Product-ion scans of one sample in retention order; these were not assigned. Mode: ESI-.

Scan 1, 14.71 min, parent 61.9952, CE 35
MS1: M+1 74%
{"mass_to_charge": [61.9871,61.9952],
 "height": [100,31]}

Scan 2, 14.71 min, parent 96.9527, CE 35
{"mass_to_charge": [79.9561],
 "height": [100]}

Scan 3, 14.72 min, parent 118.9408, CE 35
{"mass_to_charge": [95.9510,118.9409],
 "height": [31,100]}

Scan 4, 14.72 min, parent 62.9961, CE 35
{"mass_to_charge": [62.9961],
 "height": [100]}

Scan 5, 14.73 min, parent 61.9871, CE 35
{"mass_to_charge": [61.9871,61.9952],
 "height": [100,32]}

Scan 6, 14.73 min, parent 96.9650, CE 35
{"mass_to_charge": [79.9561],
 "height": [100]}

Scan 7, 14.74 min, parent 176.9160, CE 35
{"mass_to_charge": [96.9589,176.9162],
 "height": [100,3]}

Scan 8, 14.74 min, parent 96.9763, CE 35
{"mass_to_charge": [79.9561],
 "height": [100]}

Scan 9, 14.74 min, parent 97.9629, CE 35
{"mass_to_charge": [80.9555,80.9603,81.9519,97.9629],
 "height": [24,3,11,100]}

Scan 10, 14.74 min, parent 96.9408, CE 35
{"mass_to_charge": [79.9561],
 "height": [100]}

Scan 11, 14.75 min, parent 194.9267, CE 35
{"mass_to_charge": [96.9589],
 "height": [100]}

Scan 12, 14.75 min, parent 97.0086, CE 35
{"mass_to_charge": [79.9561],
 "height": [100]}

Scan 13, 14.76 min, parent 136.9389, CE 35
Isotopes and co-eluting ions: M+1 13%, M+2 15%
{"mass_to_charge": [136.9390],
 "height": [100]}

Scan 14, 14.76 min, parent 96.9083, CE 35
{"mass_to_charge": [79.9561],
 "height": [100]}

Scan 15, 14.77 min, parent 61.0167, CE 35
{"mass_to_charge": [60.9919],
 "height": [100]}

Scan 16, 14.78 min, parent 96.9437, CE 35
{"mass_to_charge": [79.9561],
 "height": [100]}

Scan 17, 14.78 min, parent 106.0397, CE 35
{"mass_to_charge": [64.0180,65.0132,106.0398],
 "height": [10,15,100]}

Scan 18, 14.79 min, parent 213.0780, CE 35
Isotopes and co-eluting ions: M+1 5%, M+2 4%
{"mass_to_charge": [63.9612,64.9691,65.9685,66.9648,91.9800,92.0494,93.0527,136.0429,137.0464,141.0006,142.0042,146.0968,147.1000,148.1122,149.1156,156.0116,157.0156,213.0782],
 "height": [10,21,1,1,1,3,3,2,2,4,5,1,7,2,12,1,2,100]}

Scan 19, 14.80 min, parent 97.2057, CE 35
{"mass_to_charge": [79.9561],
 "height": [100]}

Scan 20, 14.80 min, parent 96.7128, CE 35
{"mass_to_charge": [79.9561],
 "height": [100]}

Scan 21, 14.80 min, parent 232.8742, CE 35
{"mass_to_charge": [96.9588,152.9166,170.9273,232.8740],
 "height": [49,100,9,52]}

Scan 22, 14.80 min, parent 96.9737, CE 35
{"mass_to_charge": [79.9561],
 "height": [100]}

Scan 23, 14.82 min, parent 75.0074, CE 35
{"mass_to_charge": [59.9660],
 "height": [100]}

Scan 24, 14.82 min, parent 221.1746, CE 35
{"mass_to_charge": [86.8988,91.0389,96.9589,98.9546,98.9633,125.0581,127.0429,136.9395,138.9363,139.9356,140.9325,140.9405,151.8044],
 "height": [4,4,6,25,6,4,4,7,100,5,84,17,4]}

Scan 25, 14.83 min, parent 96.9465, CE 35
{"mass_to_charge": [79.9561],
 "height": [100]}

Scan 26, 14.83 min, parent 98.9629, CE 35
{"mass_to_charge": [81.9519],
 "height": [100]}

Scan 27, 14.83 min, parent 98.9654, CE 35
{"mass_to_charge": [81.9520],
 "height": [100]}

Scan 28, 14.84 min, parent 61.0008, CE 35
{"mass_to_charge": [60.9919],
 "height": [100]}

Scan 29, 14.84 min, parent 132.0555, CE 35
{"mass_to_charge": [50.0024,57.0424,64.0180,65.0133,66.8811,67.0289,77.0134,81.0445,91.0289,93.0001,105.0446,125.9717,132.0556],
 "height": [6,4,8,23,4,61,4,17,99,4,36,4,100]}

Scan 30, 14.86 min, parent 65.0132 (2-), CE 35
{"mass_to_charge": [65.0133,72.4639,72.5063],
 "height": [100,1,1]}

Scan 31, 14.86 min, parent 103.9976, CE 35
{"mass_to_charge": [58.0168,60.0079,64.0743,75.9405],
 "height": [8,100,9,11]}

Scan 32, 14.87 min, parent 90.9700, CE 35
{"mass_to_charge": [50.0024,59.9660,61.9852,64.0180,65.0133,74.9895,75.9610,87.0732,90.9701],
 "height": [23,3,1,5,2,23,4,1,100]}

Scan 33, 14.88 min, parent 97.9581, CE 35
{"mass_to_charge": [80.9555,80.9602,81.9519,97.9583],
 "height": [4,1,1,100]}

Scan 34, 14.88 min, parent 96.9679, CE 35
{"mass_to_charge": [79.9561],
 "height": [100]}

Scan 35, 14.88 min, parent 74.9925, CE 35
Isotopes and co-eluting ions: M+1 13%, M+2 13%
{"mass_to_charge": [59.9660,74.9926],
 "height": [1,100]}

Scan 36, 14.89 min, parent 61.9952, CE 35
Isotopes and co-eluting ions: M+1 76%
{"mass_to_charge": [61.9871,61.9951],
 "height": [100,28]}

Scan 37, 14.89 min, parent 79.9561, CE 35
{"mass_to_charge": [79.9561],
 "height": [100]}

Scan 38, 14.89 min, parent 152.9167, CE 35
{"mass_to_charge": [152.9166],
 "height": [100]}

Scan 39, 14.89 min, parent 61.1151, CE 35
{"mass_to_charge": [60.9919],
 "height": [100]}

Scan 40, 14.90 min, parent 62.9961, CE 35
{"mass_to_charge": [62.9961],
 "height": [100]}

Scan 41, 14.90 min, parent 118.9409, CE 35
{"mass_to_charge": [95.9510,118.9409],
 "height": [29,100]}

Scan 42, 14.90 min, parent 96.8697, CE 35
{"mass_to_charge": [79.9561],
 "height": [100]}

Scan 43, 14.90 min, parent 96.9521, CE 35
{"mass_to_charge": [79.9561],
 "height": [100]}

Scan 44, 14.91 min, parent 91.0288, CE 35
{"mass_to_charge": [50.0024,59.0126,59.9661,61.9854,64.0181,65.0133,74.9896,75.9609,91.0289],
 "height": [24,1,4,1,4,2,23,4,100]}

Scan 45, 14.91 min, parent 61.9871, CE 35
{"mass_to_charge": [61.9871,61.9952],
 "height": [100,27]}

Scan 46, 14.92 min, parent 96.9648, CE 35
{"mass_to_charge": [79.9561],
 "height": [100]}

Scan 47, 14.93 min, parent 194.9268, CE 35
{"mass_to_charge": [96.9589],
 "height": [100]}

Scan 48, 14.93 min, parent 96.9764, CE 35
{"mass_to_charge": [79.9561],
 "height": [100]}

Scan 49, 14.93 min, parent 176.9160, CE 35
{"mass_to_charge": [96.9588,97.0395,136.9390,176.9161],
 "height": [100,2,2,4]}

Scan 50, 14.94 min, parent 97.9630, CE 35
{"mass_to_charge": [80.9555,80.9603,81.9519,97.9629],
 "height": [23,3,9,100]}

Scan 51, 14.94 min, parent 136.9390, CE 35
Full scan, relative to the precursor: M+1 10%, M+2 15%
{"mass_to_charge": [136.9390],
 "height": [100]}

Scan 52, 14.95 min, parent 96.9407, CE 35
{"mass_to_charge": [79.9561],
 "height": [100]}

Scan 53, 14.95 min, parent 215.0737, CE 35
{"mass_to_charge": [64.9690,65.9570,66.9648,92.0494,93.0527,94.0366,138.0386,139.0419,142.9965,143.9998,144.0081,147.0999,149.1155,158.0075,159.0109,171.0190,172.0030,215.0736],
 "height": [1,11,24,3,4,1,3,2,4,6,4,9,12,2,2,1,1,100]}

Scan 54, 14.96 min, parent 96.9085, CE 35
{"mass_to_charge": [79.9561],
 "height": [100]}

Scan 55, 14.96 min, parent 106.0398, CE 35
{"mass_to_charge": [59.9953,63.0495,64.0180,64.9704,65.0133,65.0333,73.9021,79.0290,94.0445,106.0399],
 "height": [1,1,11,1,16,1,1,1,1,100]}

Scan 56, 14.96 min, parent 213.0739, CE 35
{"mass_to_charge": [63.9612,64.9690,65.9684,66.9648,92.0493,93.0527,136.0428,137.0462,141.0005,142.0042,146.0967,147.0999,148.1123,149.1155,156.0115,157.0152],
 "height": [51,100,8,4,14,19,12,6,17,24,4,41,8,58,8,14]}

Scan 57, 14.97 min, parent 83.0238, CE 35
{"mass_to_charge": [65.0134,83.0238],
 "height": [1,100]}

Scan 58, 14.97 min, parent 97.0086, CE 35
{"mass_to_charge": [79.9561],
 "height": [100]}

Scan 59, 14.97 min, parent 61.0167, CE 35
{"mass_to_charge": [60.9919],
 "height": [100]}

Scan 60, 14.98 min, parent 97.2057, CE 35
{"mass_to_charge": [79.9561],
 "height": [100]}

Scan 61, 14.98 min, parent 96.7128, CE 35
{"mass_to_charge": [79.9561],
 "height": [100]}

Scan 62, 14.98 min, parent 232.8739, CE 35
{"mass_to_charge": [96.9589,152.9167,170.9275,232.8742],
 "height": [43,100,10,50]}

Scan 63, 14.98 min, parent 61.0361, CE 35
{"mass_to_charge": [60.9919],
 "height": [100]}

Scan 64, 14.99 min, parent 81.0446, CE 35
{"mass_to_charge": [61.9581,64.0181,65.0133,78.9577,81.0446],
 "height": [1,5,15,1,100]}

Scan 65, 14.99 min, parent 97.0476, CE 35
{"mass_to_charge": [79.9561],
 "height": [100]}

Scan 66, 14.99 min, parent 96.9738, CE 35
{"mass_to_charge": [79.9561],
 "height": [100]}

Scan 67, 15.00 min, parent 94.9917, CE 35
{"mass_to_charge": [76.9688,94.9917],
 "height": [100,27]}

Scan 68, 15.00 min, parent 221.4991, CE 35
{"mass_to_charge": [75.9122,76.0655,104.1375,172.8475,203.9898],
 "height": [90,85,76,100,88]}

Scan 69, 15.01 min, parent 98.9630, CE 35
{"mass_to_charge": [81.9519],
 "height": [100]}

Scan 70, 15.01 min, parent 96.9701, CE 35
{"mass_to_charge": [79.9561],
 "height": [100]}

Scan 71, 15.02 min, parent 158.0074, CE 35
{"mass_to_charge": [65.0133,66.0086,78.9177,80.9679,81.9758,89.0132,92.0494,93.0525,94.0560,95.9551,106.0398,118.9409,131.0352,131.0433,134.9807,158.0075],
 "height": [4,1,6,5,5,2,62,2,2,2,2,2,8,2,2,100]}

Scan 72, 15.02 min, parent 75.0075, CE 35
{"mass_to_charge": [59.9661],
 "height": [100]}

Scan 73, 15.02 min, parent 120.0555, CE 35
{"mass_to_charge": [53.0309,53.9062,61.8872,65.0133,67.0369,79.0289,93.0081,93.0444,94.9918,96.9504,97.9468,100.0244,105.0320,120.0556],
 "height": [1,1,1,4,1,4,2,1,6,2,2,1,2,100]}

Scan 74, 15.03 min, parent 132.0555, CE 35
{"mass_to_charge": [50.0024,64.0180,65.0133,66.8878,66.8898,67.0290,81.0446,87.1168,91.0289,93.0003,105.0447,132.0556],
 "height": [5,6,6,5,3,49,17,3,100,7,28,72]}

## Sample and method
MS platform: Q Exactive
Study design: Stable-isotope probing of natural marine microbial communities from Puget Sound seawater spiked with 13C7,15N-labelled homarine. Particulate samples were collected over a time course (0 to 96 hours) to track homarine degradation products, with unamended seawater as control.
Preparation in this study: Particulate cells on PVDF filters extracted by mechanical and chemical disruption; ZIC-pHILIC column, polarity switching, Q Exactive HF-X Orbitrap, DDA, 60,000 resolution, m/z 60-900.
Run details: latitude and longitude as deposited: 48.15 N, 123.01 W; method: HILIC negative mode DDA; material: marine particulate matter on filter; time: 6 hours; treatment: 13C7,15N-labelled homarine; setting: Puget Sound seawater, 8 m depth, summer; dose: 90 nM
Study: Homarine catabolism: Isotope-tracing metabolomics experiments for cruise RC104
